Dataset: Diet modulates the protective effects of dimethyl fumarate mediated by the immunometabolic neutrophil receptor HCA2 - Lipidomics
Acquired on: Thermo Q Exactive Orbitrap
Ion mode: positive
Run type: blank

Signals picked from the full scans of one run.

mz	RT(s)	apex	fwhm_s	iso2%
921.753	1939	4.8e4	812	-
610.528	1939	3.5e4	755	-
481.889	1939	3.1e4	108	-
483.459	1939	2.4e4	31	-
1130.787	1939	2.4e4	24	-
628.375	1939	2.3e4	118	-
981.777	1939	2.2e4	35	-
854.854	1939	2.2e4	24	-
1250.753	1940	3.8e4	611	-
589.535	1940	2.5e4	48	-
394.347	1940	2.2e4	9	-
857.888	1940	2.1e4	11	-
431.350	1942	4.6e4	485	-
433.366	1942	3.0e4	647	-
933.793	1942	2.5e4	26	-
789.749	1942	2.4e4	60	-
692.918	1942	2.4e4	224	-
614.819	1942	2.3e4	36	-
1020.798	1944	2.7e4	11	-
1142.805	1944	2.5e4	8	-
774.797	1944	2.3e4	26	-
1314.750	1944	2.2e4	19	-
930.776	1947	2.7e4	51	-
1277.770	1947	2.7e4	22	-
632.585	1947	2.6e4	104	-
1019.030	1947	2.5e4	26	-
1043.802	1947	2.2e4	16	-
1318.737	1948	3.4e4	92	-
908.862	1948	2.5e4	33	-
970.766	1948	2.4e4	43	-
1063.779	1948	2.3e4	40	-
614.484	1948	2.1e4	32	-
760.221	1950	2.5e4	87	-
827.710	1950	2.5e4	64	-
1033.045	1950	2.1e4	26	-
983.816	1950	2.1e4	8	-
994.815	1951	3.0e4	32	-
1071.833	1951	2.3e4	13	-
607.509	1952	2.4e4	129	-
907.831	1954	3.0e4	39	-
1332.754	1954	2.6e4	12	-
878.817	1954	2.4e4	55	-
897.070	1954	2.2e4	41	-
900.784	1955	3.4e4	48	-
1116.772	1955	3.4e4	213	-
499.904	1955	2.2e4	23	-
1077.796	1955	2.1e4	8	-
576.522	1957	2.8e4	113	-
829.855	1957	2.2e4	35	-
882.761	1957	2.2e4	47	-
600.468	1957	2.2e4	35	-
424.363	1957	2.1e4	18	-
573.850	1957	2.1e4	12	-
845.804	1958	2.5e4	124	-
758.867	1958	2.2e4	91	-
508.866	1959	2.5e4	41	-
833.870	1959	2.3e4	19	-
496.908	1959	2.3e4	16	-
512.893	1959	2.3e4	35	-
666.591	1959	2.1e4	43	-
579.579	1961	2.1e4	9	-
915.827	1963	2.3e4	35	-
1193.786	1965	3.2e4	8	-
582.497	1965	2.5e4	91	-
589.535	1965	2.3e4	10	-
551.547	1966	2.6e4	178	-
727.862	1966	2.5e4	24	-
469.329	1966	2.3e4	32	-
525.470	1967	2.3e4	62	-
693.108	1967	2.3e4	38	-
824.769	1967	2.1e4	38	-
686.202	1970	2.4e4	134	-
911.813	1970	2.2e4	9	-
394.347	1970	2.1e4	35	-
556.943	1970	2.1e4	17	-
538.507	1971	2.3e4	188	-
939.759	1971	2.2e4	8	-
385.178	1973	2.3e4	34	-
649.593	1974	1.2e5	700	-
886.849	1974	2.9e4	19	-
1003.846	1974	2.6e4	69	-
743.865	1974	2.5e4	9	-
1050.775	1974	2.4e4	16	-
1104.748	1974	2.3e4	28	-
1332.752	1974	2.3e4	37	-
496.421	1974	2.2e4	44	-
591.887	1975	2.3e4	53	-
595.584	1975	2.2e4	30	-
628.375	1975	2.1e4	36	-
555.962	1977	4.4e4	8	-
581.885	1977	2.3e4	40	-
431.917	1977	2.2e4	67	-
490.870	1979	2.5e4	79	-
675.878	1979	2.2e4	39	-
1236.736	1979	2.1e4	39	-
839.847	1981	3.5e4	741	-
910.896	1981	2.5e4	20	-
1314.751	1981	2.3e4	12	-
685.436	1982	1.1e5	840	-
1131.769	1982	2.6e4	10	-
571.822	1982	2.5e4	10	-
981.778	1982	2.3e4	12	-
884.826	1982	2.3e4	15	-
579.579	1982	2.2e4	11	-
424.363	1984	2.1e4	80	-
371.315	1984	2.1e4	114	-
513.843	1984	2.1e4	33	-
570.458	1985	2.7e4	170	-
994.815	1985	2.6e4	32	-
900.785	1986	2.6e4	21	-
743.865	1986	2.2e4	31	-
975.818	1987	2.2e4	25	-
850.786	1987	2.1e4	35	-
1220.823	1989	2.9e4	35	-
682.886	1989	2.8e4	68	-
1034.769	1989	2.3e4	23	-
860.899	1989	2.3e4	47	-
1049.761	1990	2.7e4	7	-
846.813	1990	2.6e4	14	-
979.803	1990	2.5e4	33	-
858.838	1990	2.5e4	64	-
897.070	1990	2.3e4	50	-
747.886	1990	2.1e4	16	-
566.539	1990	2.1e4	10	-
545.869	1991	2.5e4	41	-
512.893	1991	2.3e4	21	-
1063.778	1991	2.2e4	20	-
535.527	1993	3.8e4	695	-
699.831	1993	2.2e4	50	-
984.779	1994	2.4e4	31	-
1314.753	1994	2.4e4	12	-
559.884	1994	2.2e4	86	-
614.484	1994	2.1e4	20	-
393.297	1995	1.1e5	844	-
970.765	1998	2.4e4	28	-
908.862	1999	2.5e4	47	-
556.943	1999	2.4e4	24	-
1115.774	1999	2.1e4	8	-
832.797	2003	2.6e4	64	-
659.875	2003	2.2e4	13	-
638.559	2005	2.4e4	44	-
1321.986	2005	2.3e4	68	-
1050.779	2005	2.3e4	9	-
922.840	2006	2.6e4	20	-
1314.749	2007	2.4e4	8	-
827.709	2007	2.3e4	63	-
952.811	2008	2.9e4	30	-
1003.847	2008	2.1e4	11	-
609.526	2010	7.1e4	812	-
829.855	2010	2.4e4	30	-
632.652	2010	2.1e4	90	-
594.533	2011	7.6e4	688	-
682.886	2011	3.1e4	33	-
562.574	2011	2.6e4	21	-
1071.833	2011	2.4e4	16	-
649.631	2011	2.4e4	178	-
815.873	2011	2.3e4	17	-
385.178	2011	2.3e4	8	-
1111.785	2011	2.1e4	17	-
692.918	2013	2.8e4	39	-
499.904	2013	2.6e4	141	-
727.862	2013	2.4e4	48	-
693.107	2013	2.3e4	41	-
561.504	2013	2.3e4	144	-
1220.824	2013	2.2e4	12	-
975.817	2014	2.4e4	9	-
1106.741	2014	2.2e4	16	-
523.517	2014	2.1e4	32	-
394.301	2015	2.8e4	663	-
1127.779	2015	2.7e4	44	-
496.908	2015	2.3e4	35	-
607.509	2017	2.2e4	50	-
859.816	2018	2.2e4	28	-
1130.788	2019	2.5e4	16	-
571.822	2019	2.3e4	51	-
507.889	2019	2.2e4	19	-
1328.768	2020	3.5e4	140	-
557.806	2020	2.8e4	183	-
472.960	2022	3.0e4	269	-
870.855	2022	2.5e4	16	-
645.859	2022	2.1e4	24	-
589.535	2023	2.1e4	60	-
1236.732	2025	2.4e4	27	-
791.827	2025	2.2e4	10	-
721.650	2026	2.6e4	202	-
1038.754	2026	2.6e4	83	-
1063.780	2026	2.4e4	32	-
628.375	2026	2.2e4	52	-
504.885	2026	2.1e4	40	-
832.796	2026	2.1e4	14	-
624.236	2029	2.6e4	393	-
371.315	2029	2.2e4	14	-
1131.766	2030	2.8e4	12	-
607.609	2030	2.2e4	7	-
1342.782	2031	2.8e4	73	-
1019.029	2031	2.6e4	59	-
968.770	2031	2.5e4	21	-
494.851	2031	2.5e4	161	-
508.866	2031	2.4e4	40	-
394.346	2031	2.1e4	60	-
